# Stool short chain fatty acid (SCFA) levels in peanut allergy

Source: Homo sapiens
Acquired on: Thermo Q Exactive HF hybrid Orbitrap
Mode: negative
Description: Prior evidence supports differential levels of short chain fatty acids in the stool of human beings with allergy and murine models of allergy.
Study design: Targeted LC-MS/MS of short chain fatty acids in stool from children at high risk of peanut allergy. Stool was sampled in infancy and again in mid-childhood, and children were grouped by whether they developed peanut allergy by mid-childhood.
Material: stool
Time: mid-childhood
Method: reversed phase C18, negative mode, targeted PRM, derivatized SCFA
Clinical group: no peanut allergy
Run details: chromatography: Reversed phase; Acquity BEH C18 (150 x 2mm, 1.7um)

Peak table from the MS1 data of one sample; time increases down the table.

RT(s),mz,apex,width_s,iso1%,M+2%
284,293.1007,2.0e4,40,-,-
284,286.1060,1.9e4,10,-,-
284,231.0998,1.7e4,66,-,-
284,188.0673,1.6e4,5,-,-
284,185.0675,1.5e4,15,-,-
284,151.0253,1.5e4,12,-,-
284,226.0579,1.4e4,10,-,-
284,291.1213,1.3e4,4,-,-
284,272.0900,1.2e4,3,-,-
284,151.0392,1.2e4,6,-,-
284,300.1216,1.1e4,4,-,-
284,233.1043,1.1e4,3,-,-
285,243.9469,1.0e4,4,-,-
285,182.9210,2.7e4,11,-,-
285,179.8412,1.1e4,3,-,-
285,217.0495,1.1e4,3,-,-
285,177.8441,1.0e4,2,-,-
285,248.8999,2.8e4,107,-,-
285,198.8849,1.2e4,2,-,-
286,156.0770,1.1e4,3,-,-
286,267.8481,1.6e4,5,-,-
286,261.8924,1.3e4,6,-,-
286,229.0577,2.4e4,33,-,-
286,199.9808,1.7e4,36,-,-
286,216.0624,1.5e4,9,-,-
286,342.0947,1.5e4,10,-,-
286,328.1166,1.3e4,20,-,-
286,232.9223,1.0e4,2,-,-
287,283.0951,1.6e4,3,-,-
287,186.0667,1.3e4,2,-,-
287,227.9666,1.3e4,4,-,-
287,309.0956,1.2e4,2,-,-
287,288.1105,1.1e4,3,-,-
287,346.1271,1.0e4,3,-,-
287,242.0683,1.9e4,47,-,-
287,163.0264,1.5e4,4,-,-
287,267.1101,1.2e4,7,-,-
287,243.9469,1.2e4,7,-,-
287,227.1049,1.1e4,2,-,-
287,174.9964,1.1e4,4,-,-
287,228.9552,1.0e4,2,-,-
287,230.1045,2.6e4,79,-,-
287,242.8998,1.2e4,4,-,-
287,240.0625,1.1e4,2,-,-
287,260.1155,1.0e4,3,-,-
288,243.0999,2.7e4,51,-,-
288,291.1213,1.2e4,3,-,-
288,154.9415,2.4e4,39,-,-
288,236.8777,1.2e4,6,-,-
288,156.0558,1.7e4,45,-,-
288,186.0434,1.4e4,3,-,-
288,286.1059,1.4e4,13,-,-
288,173.0228,1.3e4,2,-,-
288,215.0419,1.3e4,7,-,-
288,280.0689,1.2e4,6,-,-
288,181.0360,1.1e4,4,-,-
288,199.0833,1.1e4,2,-,-
288,163.0265,1.0e4,5,-,-
289,212.8344,5.2e4,71,-,-
289,203.0684,1.3e4,3,-,-
289,309.0955,1.2e4,2,-,-
289,183.0881,1.1e4,4,-,-
289,199.0066,1.1e4,2,-,-
290,268.1054,1.3e4,5,-,-
290,157.0111,1.1e4,3,-,-
290,253.8607,1.0e4,3,-,-
290,164.0821,2.6e4,62,-,-
290,186.0432,1.3e4,3,-,-
290,312.1217,1.2e4,2,-,-
290,254.0975,1.4e4,4,-,-
291,316.1165,1.7e4,32,-,-
291,237.0894,1.1e4,2,-,-
291,260.1153,1.0e4,4,-,-
291,163.0266,1.2e4,5,-,-
291,178.9036,1.2e4,7,-,-
291,167.0647,1.1e4,10,-,-
291,257.0893,1.2e4,15,-,-
291,174.9144,1.0e4,2,-,-
291,427.1475,1.0e4,3,-,-
291,192.0885,2.5e4,48,-,-
291,178.0251,1.3e4,5,-,-
291,313.1057,1.0e4,2,-,-
292,331.1163,1.4e4,15,-,-
292,240.9285,1.3e4,7,-,-
292,216.0887,6.0e4,83,-,-
292,171.9571,1.7e4,42,-,-
292,268.0689,1.3e4,12,-,-
293,191.0933,3.0e4,86,-,-
293,267.8481,1.8e4,33,-,-
293,283.0951,1.3e4,23,-,-
293,288.1104,1.0e4,2,-,-
293,222.0518,1.0e4,2,-,-
293,229.9875,1.8e4,5,-,-
293,182.9210,3.1e4,6,-,-
293,171.8313,1.2e4,4,-,-
293,164.0346,1.1e4,6,-,-
293,185.0674,1.1e4,6,-,-
294,154.9896,1.3e4,3,-,-
294,173.0228,1.3e4,6,-,-
294,236.8777,1.3e4,4,-,-
